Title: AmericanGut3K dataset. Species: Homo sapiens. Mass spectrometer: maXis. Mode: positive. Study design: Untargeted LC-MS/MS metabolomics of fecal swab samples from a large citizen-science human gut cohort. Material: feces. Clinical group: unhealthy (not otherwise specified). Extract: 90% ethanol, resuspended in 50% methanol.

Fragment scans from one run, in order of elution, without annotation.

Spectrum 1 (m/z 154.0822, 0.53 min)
Mz = { 108.0460,110.0309,135.0329,154.0852 };
ab = { 550,261,290,999 };

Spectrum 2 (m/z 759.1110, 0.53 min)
Mz = { 121.0636,138.0897,139.0938,540.0015,622.0283,623.0338 };
ab = { 291,415,57,61,999,156 };

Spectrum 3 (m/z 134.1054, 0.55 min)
Mz = { 86.0958,87.0992,88.1030,134.1073 };
ab = { 393,999,41,101 };

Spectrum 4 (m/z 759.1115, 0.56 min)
Mz = { 121.0632,138.0900,477.9862,540.0085,622.0287,623.0314 };
ab = { 291,403,49,49,999,148 };

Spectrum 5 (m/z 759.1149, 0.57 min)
Mz = { 121.0642,138.0906,139.0942,540.0044,622.0284,623.0322 };
ab = { 378,362,48,66,999,147 };

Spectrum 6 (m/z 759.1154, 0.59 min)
Mz = { 121.0639,138.0903,139.0935,540.0027,622.0290,623.0320 };
ab = { 279,419,42,43,999,145 };

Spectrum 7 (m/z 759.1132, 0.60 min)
Mz = { 121.0636,138.0907,139.0937,540.0063,622.0283,623.0348 };
ab = { 266,417,48,49,999,132 };

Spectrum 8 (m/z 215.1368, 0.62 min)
Mz = { 112.0731,118.0767,121.0607,138.0905,141.1003,154.1210,159.9842,169.1334,193.9977,201.9577,204.9345,215.1387 };
ab = { 71,86,42,52,46,46,96,48,67,59,54,999 };

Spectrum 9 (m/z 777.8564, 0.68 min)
Mz = { 285.9431,313.9370,386.9806,387.9900,422.8095,425.1849,430.9745,485.8348,514.8560,531.8948,541.8821,558.8837,686.7869,777.8530 };
ab = { 105,154,353,117,191,114,114,148,233,219,586,999,560,575 };

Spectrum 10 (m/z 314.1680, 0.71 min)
Mz = { 116.0709,137.0843,142.0853,154.1016,168.0579,171.1109,184.0972,193.0992,199.1053,213.1233,235.0522,268.1072,296.1111,314.1713 };
ab = { 85,100,114,60,67,506,60,82,361,999,65,65,62,874 };

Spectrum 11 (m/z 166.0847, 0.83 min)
Mz = { 84.0429,84.9586,86.0977,120.0803,124.0841,125.9843,132.0526,142.9641,144.1062,166.0886 };
ab = { 56,147,58,999,46,42,50,46,52,512 };

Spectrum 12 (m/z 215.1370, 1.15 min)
Mz = { 116.0693,117.0716,118.0835,171.1504,199.1017,204.1292,215.1386 };
ab = { 999,50,41,40,56,45,790 };

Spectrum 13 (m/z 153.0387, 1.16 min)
Mz = { 110.0332,112.0044,131.0166,136.0110,153.0398 };
ab = { 125,47,69,101,999 };

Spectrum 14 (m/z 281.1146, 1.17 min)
Mz = { 84.0445,89.0540,109.0997,120.0785,121.0629,165.0591,166.0818,182.0763,192.1083,203.9347,205.0697,219.1080,247.1099,266.1185 };
ab = { 56,54,59,999,51,94,84,82,124,63,72,54,51,63 };

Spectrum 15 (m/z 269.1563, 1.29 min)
Mz = { 109.0352,110.0706,120.0774,136.0647,153.0376,154.0439,155.0850,156.0775,178.1327,194.9272,219.0272,223.1561,251.1478,269.1598 };
ab = { 58,999,60,88,144,69,108,101,77,60,93,88,205,967 };

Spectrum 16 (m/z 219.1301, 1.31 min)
Mz = { 86.0946,132.1013,173.1262,201.1232,219.1325 };
ab = { 198,701,332,62,999 };

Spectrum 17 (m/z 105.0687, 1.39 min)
Mz = { 103.0519,105.0693 };
ab = { 127,999 };

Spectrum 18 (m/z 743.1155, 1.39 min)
Mz = { 105.0690,122.0947,269.1206,311.9440,516.0620,539.9943,622.0320,623.0377,644.0107 };
ab = { 50,332,57,44,42,66,999,111,60 };

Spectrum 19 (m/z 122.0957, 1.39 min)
Mz = { 84.9616,105.0687,106.0545,122.0974 };
ab = { 51,999,57,538 };

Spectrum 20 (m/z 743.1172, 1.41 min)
Mz = { 105.0705,122.0955,455.9828,475.9924,477.9867,540.0162,622.0298,622.0883,623.0283,624.0377 };
ab = { 93,408,47,66,58,80,999,44,248,48 };

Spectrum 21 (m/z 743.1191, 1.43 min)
Mz = { 105.0681,122.0945,329.9637,393.9708,622.0292,623.0234 };
ab = { 146,474,42,56,999,117 };

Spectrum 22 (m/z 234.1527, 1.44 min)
Mz = { 86.0958,119.0003,128.1058,132.1006,149.0577,169.1353,177.0486,179.1015,187.1435,192.9563,211.0042,215.1382,230.1667,234.1498 };
ab = { 846,147,166,948,186,192,141,179,999,154,256,673,231,263 };

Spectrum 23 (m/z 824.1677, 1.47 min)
Mz = { 132.1030,175.1479,203.1393,204.1387,241.9445,330.9361,452.5539,475.9996,560.9843,591.7422,622.0292,622.0840,623.0376,778.0239 };
ab = { 83,104,112,139,80,136,99,88,85,96,999,99,160,85 };

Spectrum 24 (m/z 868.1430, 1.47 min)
Mz = { 212.0881,229.1172,245.1454,246.1459,247.1348,291.0648,309.9444,530.4012,540.0040,542.3583,558.0210,622.0309,623.0388,740.5690 };
ab = { 74,110,110,205,191,88,77,72,115,77,88,999,101,81 };

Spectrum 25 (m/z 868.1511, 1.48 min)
Mz = { 81.0274,229.1149,245.1495,246.1443,246.9289,247.1283,248.1301,333.9461,411.8627,459.4445,532.0322,540.0054,622.0298,623.0310 };
ab = { 61,73,150,146,87,204,120,65,59,54,78,103,999,202 };

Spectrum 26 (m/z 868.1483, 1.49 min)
Mz = { 195.9698,201.1200,229.1148,245.1461,245.9431,247.1247,269.9314,274.9280,331.9573,392.3633,477.9853,540.0040,622.0319,623.0429 };
ab = { 70,90,70,199,120,494,87,79,90,105,90,127,999,72 };

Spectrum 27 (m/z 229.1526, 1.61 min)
Mz = { 116.0727,117.9389,119.9997,156.0442,157.1019,159.9596,181.9490,201.1239,210.0992,212.0914,213.0771,224.9361,227.1177,229.1536 };
ab = { 85,67,46,57,77,70,70,160,72,51,67,70,51,999 };

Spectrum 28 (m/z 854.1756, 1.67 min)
Mz = { 193.0957,229.1523,230.1627,233.1485,234.1566,405.0983,475.9940,527.9449,622.0225,623.1356,688.7020,698.5018,797.4154,831.9540 };
ab = { 57,111,89,999,67,65,47,47,604,53,53,65,55,55 };

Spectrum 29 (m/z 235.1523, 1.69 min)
Mz = { 75.0627,86.0930,87.0991,120.0800,132.0632,132.1088,135.1026,170.1377,170.9713,182.0527,188.1472,189.1267,193.0752,216.1417 };
ab = { 509,231,509,480,355,374,279,432,250,298,999,240,250,999 };

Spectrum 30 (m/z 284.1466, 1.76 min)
Mz = { 107.0855,121.0640,121.1023,122.0708,146.0835,152.0331,153.0572,166.0724,183.2182,218.8891,266.0907,266.1380,267.1405,284.1437 };
ab = { 47,420,47,58,107,52,49,58,74,86,62,999,187,175 };

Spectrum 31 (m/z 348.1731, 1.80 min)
Mz = { 86.0955,120.0667,122.9910,156.1041,166.0825,184.1033,198.0908,201.1222,202.1181,228.1369,229.1155,295.1672,330.1689,331.1562 };
ab = { 266,412,111,203,117,108,101,999,133,105,520,168,333,101 };

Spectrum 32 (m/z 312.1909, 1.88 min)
Mz = { 116.0678,131.0248,133.0672,141.1304,166.0388,197.1269,213.0828,213.1235,214.1273,217.0198,293.1815,294.1738,310.1748,312.1937 };
ab = { 67,67,60,73,58,353,73,999,84,67,69,71,58,553 };

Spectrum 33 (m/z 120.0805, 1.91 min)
Mz = { 77.0383,91.0526,95.0479,96.9934,98.0183,102.0929,103.0520,120.0782 };
ab = { 44,90,68,57,99,63,200,999 };

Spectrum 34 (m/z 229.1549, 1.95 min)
Mz = { 86.0951,132.1049,157.1064,163.9469,181.1020,181.9486,195.9669,201.1259,205.0148,206.9563,212.9156,216.0823,216.1278,229.1565 };
ab = { 190,77,53,58,43,47,53,90,60,55,47,87,83,999 };

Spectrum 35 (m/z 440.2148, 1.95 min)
Mz = { 127.0843,129.1010,155.0461,155.0792,156.0839,178.0658,182.0795,195.1149,286.1389,325.1441,328.0403,383.1901,404.1324,440.2170 };
ab = { 465,95,114,152,161,101,221,95,117,168,104,187,92,999 };

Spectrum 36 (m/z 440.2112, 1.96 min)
Mz = { 86.0573,127.0861,155.0777,171.0571,173.0928,180.0859,212.1005,217.0635,286.1406,325.1465,331.2298,352.1960,374.9688,440.2116 };
ab = { 82,216,113,92,182,80,67,87,334,151,95,74,67,999 };

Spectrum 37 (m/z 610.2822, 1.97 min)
Mz = { 127.0924,129.0894,152.0569,189.0840,249.1060,266.0527,283.0267,286.1562,324.0540,345.0847,422.2008,456.2327,553.2597,610.2852 };
ab = { 88,88,65,99,67,67,65,117,80,67,135,112,67,999 };

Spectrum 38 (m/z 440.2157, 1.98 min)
Mz = { 116.0276,116.0717,127.0862,130.0705,155.0807,171.0752,258.1206,268.1296,269.1303,286.1387,313.0448,319.0051,325.1173,440.2112 };
ab = { 93,82,201,74,227,85,70,87,70,345,68,80,66,999 };

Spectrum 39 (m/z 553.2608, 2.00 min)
Mz = { 126.0547,127.0829,138.0539,155.0820,171.0738,200.1368,228.1279,229.1180,271.1177,325.1579,330.1653,348.1797,550.2723,553.2628 };
ab = { 128,147,137,205,214,263,177,501,171,128,125,122,140,999 };

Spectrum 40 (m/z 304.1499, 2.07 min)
Mz = { 86.0964,88.0383,110.0701,127.0488,132.1018,143.1186,145.0598,173.0556,189.1241,240.1330,269.1087,286.1410,287.1485,304.1517 };
ab = { 999,181,257,334,975,263,201,764,964,332,164,425,110,520 };

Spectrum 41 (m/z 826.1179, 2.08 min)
Mz = { 188.0701,205.0956,206.1001,540.0034,558.0171,622.0298,623.0297 };
ab = { 225,224,43,55,48,999,149 };

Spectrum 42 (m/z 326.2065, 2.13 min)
Mz = { 110.0688,116.0716,153.0394,166.0630,183.1504,184.1493,211.1435,213.1246,214.1262,255.1444,278.1067,281.1177,291.0566,326.2095 };
ab = { 92,76,62,105,163,64,121,999,125,58,74,58,70,828 };

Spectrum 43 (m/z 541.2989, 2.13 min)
Mz = { 171.1113,189.0920,198.1362,199.1060,296.1594,343.1943,362.0596,395.2242,407.1634,437.0546,440.2516,507.5065,539.3043,541.2962 };
ab = { 404,120,200,468,227,214,110,227,127,117,120,110,174,999 };

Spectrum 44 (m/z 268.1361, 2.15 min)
Mz = { 84.0432,110.0651,120.0787,136.0690,166.0878,167.0877,176.1141,203.1181,221.1288,222.1264,249.0846,249.1225,250.1182,268.1357 };
ab = { 94,73,752,42,999,127,48,76,283,47,55,235,152,455 };

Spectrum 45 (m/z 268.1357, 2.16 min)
Mz = { 75.0626,120.0785,121.0830,131.0536,164.1060,166.0871,167.0876,181.0410,206.0791,221.1254,249.1229,253.1229 };
ab = { 54,498,61,50,71,999,99,53,55,74,260,95 };

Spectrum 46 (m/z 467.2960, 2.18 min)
Mz = { 86.0972,116.0697,229.1529,230.1572,231.1690,232.1769 };
ab = { 78,180,999,222,432,66 };

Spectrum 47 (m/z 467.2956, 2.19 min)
Mz = { 86.0979,116.0696,229.1548,230.1541,231.1698 };
ab = { 62,222,999,123,161 };

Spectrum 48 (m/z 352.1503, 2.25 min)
Mz = { 120.0786,123.0641,130.0612,138.0620,151.0144,217.0981,235.1077,236.1085,241.1134,263.0983,265.1233,289.1058,292.1441,352.1474 };
ab = { 700,109,112,106,83,80,999,114,135,335,109,101,119,125 };

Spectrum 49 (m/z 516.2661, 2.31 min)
Mz = { 129.1019,141.1004,168.0749,199.1076,201.1194,202.1262,202.1440,217.1158,218.1162,219.1267,236.0276,288.1553,456.5224,458.0157 };
ab = { 92,74,59,128,228,59,51,999,139,51,59,279,49,60 };

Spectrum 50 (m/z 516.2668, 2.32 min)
Mz = { 141.1027,201.1228,217.1175,218.1215,229.1143,288.1562,300.1531,514.1838,516.2653 };
ab = { 45,302,999,69,78,105,76,45,223 };

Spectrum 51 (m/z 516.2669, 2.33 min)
Mz = { 201.1225,202.1246,217.1177,218.1201,229.1153,288.1596,300.1552,516.2612 };
ab = { 228,44,999,87,66,104,80,122 };

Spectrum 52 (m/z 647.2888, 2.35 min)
Mz = { 201.1222,202.1271,229.1158,231.0974,232.1033,298.1410,299.1461,332.1476,333.1448,399.1957,417.1967,418.2043,629.2756,647.2907 };
ab = { 487,59,120,999,54,255,53,89,70,72,164,66,56,536 };

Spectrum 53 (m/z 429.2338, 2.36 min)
Mz = { 142.0453,187.1082,213.0844,215.1073,215.1390,216.1416,263.0693,295.1248,341.0782,360.6744,384.2569,387.7790,427.2201,429.2328 };
ab = { 109,109,69,101,999,81,71,96,72,80,71,109,74,148 };

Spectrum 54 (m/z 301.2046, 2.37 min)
Mz = { 89.0589,133.0851,177.1114,283.1747,284.1772 };
ab = { 303,232,134,999,126 };

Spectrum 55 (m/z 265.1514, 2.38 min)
Mz = { 120.0795,121.0826,130.0493,219.1486,248.1228,250.8440,265.1520 };
ab = { 999,137,49,48,47,46,369 };

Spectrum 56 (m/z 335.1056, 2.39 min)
Mz = { 86.1012,148.0598,172.0965,207.0533,221.0700,233.0710,235.1523,275.1140,276.1170,299.0849,317.1792,333.1160,333.1491,335.1050 };
ab = { 79,79,76,94,89,173,79,128,99,76,123,999,133,740 };

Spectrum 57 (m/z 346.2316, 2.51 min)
Mz = { 89.0591,133.0848,134.0911,177.1110,201.1224,221.1379,239.1483,327.2007,328.2042,329.2020,344.2299 };
ab = { 396,439,53,195,95,58,40,999,253,64,56 };

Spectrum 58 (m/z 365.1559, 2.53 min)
Mz = { 120.0803,223.1552,305.1565,306.1611,363.1610,365.1559 };
ab = { 66,40,103,40,930,999 };

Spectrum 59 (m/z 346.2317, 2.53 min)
Mz = { 89.0588,133.0853,134.0895,177.1108,201.1228,221.1369,239.1485,283.1738,327.2007,328.2040,329.2057,344.2280 };
ab = { 464,503,49,206,62,42,42,51,999,352,66,72 };

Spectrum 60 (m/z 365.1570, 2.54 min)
Mz = { 305.1544,306.1620,363.1614,365.1610 };
ab = { 138,40,999,153 };

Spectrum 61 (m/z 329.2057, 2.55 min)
Mz = { 87.0424,89.0591,90.0623,107.0684,120.0816,121.0835,133.0841,134.0868,177.1109,221.1369,239.1423,283.1729,327.2006 };
ab = { 49,838,79,61,176,44,999,76,449,92,67,69,824 };

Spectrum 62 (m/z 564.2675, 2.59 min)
Mz = { 166.0041,187.1067,189.1071,246.2007,249.1206,277.1192,288.1222,477.1821,481.2733,490.2536,507.8892,528.2477,561.7587,561.7955 };
ab = { 118,999,112,112,239,163,105,112,182,115,112,188,121,109 };

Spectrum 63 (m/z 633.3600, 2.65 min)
Mz = { 116.0690,120.0792,121.9451,263.1386,264.1407,314.0164,322.0816,329.1617,422.2286,442.1006,500.2252,576.1146,592.3455,606.8792 };
ab = { 447,171,46,999,139,65,56,48,49,46,64,53,49,49 };

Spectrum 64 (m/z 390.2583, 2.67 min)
Mz = { 89.0590,133.0851,177.1113,221.1378,371.2268,372.2302,373.2321,388.2539 };
ab = { 359,383,192,53,999,225,47,177 };

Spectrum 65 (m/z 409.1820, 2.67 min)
Mz = { 201.1221,349.1804,407.1876,409.1813 };
ab = { 46,85,771,999 };

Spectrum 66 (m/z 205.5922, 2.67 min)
Mz = { 117.0375,126.0412,134.0388,139.0509,145.0183,148.0540,161.0639,163.0261,165.0646,182.0063,183.0770,189.0431,190.0506,196.0869 };
ab = { 45,114,42,120,189,59,454,144,48,45,999,80,72,53 };

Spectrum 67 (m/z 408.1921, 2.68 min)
Mz = { 349.1842,350.1838,408.1910 };
ab = { 422,52,999 };

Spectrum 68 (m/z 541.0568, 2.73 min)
Mz = { 156.0105,157.0123,271.0308,272.0326,273.0325 };
ab = { 543,48,999,127,49 };

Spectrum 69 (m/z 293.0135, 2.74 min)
Mz = { 86.0943,119.0802,173.1248,177.0724,178.1301,188.0442,193.1367,195.9278,233.9702,236.0259,274.0676,276.1201,291.0992,293.0107 };
ab = { 90,102,87,87,90,102,99,96,138,90,90,90,102,999 };

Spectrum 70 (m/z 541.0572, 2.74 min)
Mz = { 156.0104,271.0320,272.0331,273.0264 };
ab = { 327,999,129,109 };

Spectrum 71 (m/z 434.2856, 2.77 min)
Mz = { 89.0589,133.0850,177.1113,221.1374,415.2532,416.2562,417.2572,432.2796 };
ab = { 305,374,208,63,999,233,59,352 };

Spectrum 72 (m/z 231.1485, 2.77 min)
Mz = { 86.0947,89.0571,98.9755,111.0948,120.1511,121.0649,129.0211,129.0487,155.0708,166.9092,210.1052,221.0868,229.1518,231.1503 };
ab = { 89,60,56,136,65,326,63,58,85,56,78,65,56,999 };

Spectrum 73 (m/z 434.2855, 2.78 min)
Mz = { 89.0589,133.0850,177.1111,221.1375,415.2532,416.2567,417.2592,432.2797 };
ab = { 283,344,190,82,999,230,49,338 };

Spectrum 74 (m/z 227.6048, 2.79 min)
Mz = { 120.0464,126.0474,138.0949,139.0506,145.0171,161.0642,163.0275,174.0691,181.0388,183.0769,189.0442,196.0913,205.0902,207.0507 };
ab = { 90,77,85,246,164,441,181,73,70,525,198,78,999,176 };

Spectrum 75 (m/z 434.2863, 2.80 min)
Mz = { 89.0590,133.0852,177.1116,221.1379,415.2531,416.2560,417.2597,432.2800 };
ab = { 267,343,189,65,999,234,44,313 };

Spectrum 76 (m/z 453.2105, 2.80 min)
Mz = { 393.2110,451.2148,453.2115 };
ab = { 104,999,195 };

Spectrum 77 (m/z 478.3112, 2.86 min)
Mz = { 89.0589,133.0849,177.1107,221.1363,459.2796,460.2826,476.3061 };
ab = { 456,455,235,68,999,240,519 };

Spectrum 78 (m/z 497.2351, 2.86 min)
Mz = { 120.0805,133.0838,184.0742,189.0406,241.0889,249.1205,255.1079,256.0943,261.1373,326.1016,456.2580,477.1464,495.2434,497.2344 };
ab = { 24,31,19,20,21,29,57,55,23,22,31,23,40,999 };

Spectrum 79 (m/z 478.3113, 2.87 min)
Mz = { 89.0592,133.0851,177.1114,221.1373,265.1626,459.2799,460.2828,461.2850,476.3063 };
ab = { 330,397,220,71,42,999,234,51,570 };

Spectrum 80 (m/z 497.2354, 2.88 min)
Mz = { 437.2398,495.2401,497.2352 };
ab = { 93,799,999 };

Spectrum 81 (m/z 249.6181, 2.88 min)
Mz = { 145.0142,161.0650,163.0221,181.0381,183.0765,189.0413,196.0871,205.0908,207.0337,207.0540,208.1031,227.1032,233.0685,235.0882 };
ab = { 173,719,150,178,413,334,115,777,133,327,105,999,466,158 };

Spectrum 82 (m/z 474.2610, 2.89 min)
Mz = { 89.0588,133.0849,177.1113,221.1374,265.1635,459.2798,460.2834 };
ab = { 326,357,181,59,42,999,152 };

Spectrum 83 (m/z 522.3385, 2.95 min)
Mz = { 89.0589,133.0850,177.1111,221.1369,265.1637,503.3065,504.3097,505.3109,520.3324,522.3378 };
ab = { 420,400,205,57,44,999,214,48,918,49 };

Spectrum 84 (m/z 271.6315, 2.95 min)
Mz = { 139.0509,145.0165,161.0624,163.0281,174.0710,189.0451,205.0904,207.0520,218.0979,227.1040,233.0705,249.1175,251.0789,259.0813 };
ab = { 130,262,99,219,103,172,205,134,163,418,364,999,388,106 };

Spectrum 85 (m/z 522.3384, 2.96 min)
Mz = { 89.0591,133.0850,177.1115,221.1383,265.1642,503.3067,504.3101,505.3157,520.3333,522.3375 };
ab = { 357,433,200,67,40,999,227,41,910,57 };

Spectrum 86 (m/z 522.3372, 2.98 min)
Mz = { 89.0588,133.0848,177.1114,221.1388,265.1649,309.1902,459.2749,503.3072,504.3086,505.3125,520.3317,522.3408 };
ab = { 440,468,203,95,47,58,43,999,242,69,790,54 };

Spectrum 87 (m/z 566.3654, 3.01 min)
Mz = { 89.0589,133.0850,177.1111,221.1365,547.3320,548.3353,549.3373,564.3588,566.3647 };
ab = { 265,306,137,41,623,174,40,999,60 };

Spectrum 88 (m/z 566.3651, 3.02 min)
Mz = { 89.0592,133.0852,177.1112,547.3331,548.3352,564.3594,566.3646 };
ab = { 215,248,118,632,161,999,64 };

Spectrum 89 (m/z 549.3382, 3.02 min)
Mz = { 87.0425,89.0590,131.0689,133.0853,134.0890,177.1114,178.1166,221.1378,265.1629,309.1879,353.2184,503.3064,547.3324,549.3381 };
ab = { 48,760,63,999,56,506,46,181,101,69,48,58,971,65 };

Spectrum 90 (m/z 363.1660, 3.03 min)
Mz = { 86.0961,121.0711,133.1039,143.0809,144.0851,150.0893,199.1470,199.1729,201.1208,202.1224,217.1325,219.1536,221.0904,361.2142 };
ab = { 47,52,77,999,121,51,75,76,57,95,72,65,140,56 };

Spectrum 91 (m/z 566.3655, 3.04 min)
Mz = { 89.0591,133.0852,177.1115,547.3322,548.3363,564.3593,566.3654 };
ab = { 191,219,104,603,173,999,56 };
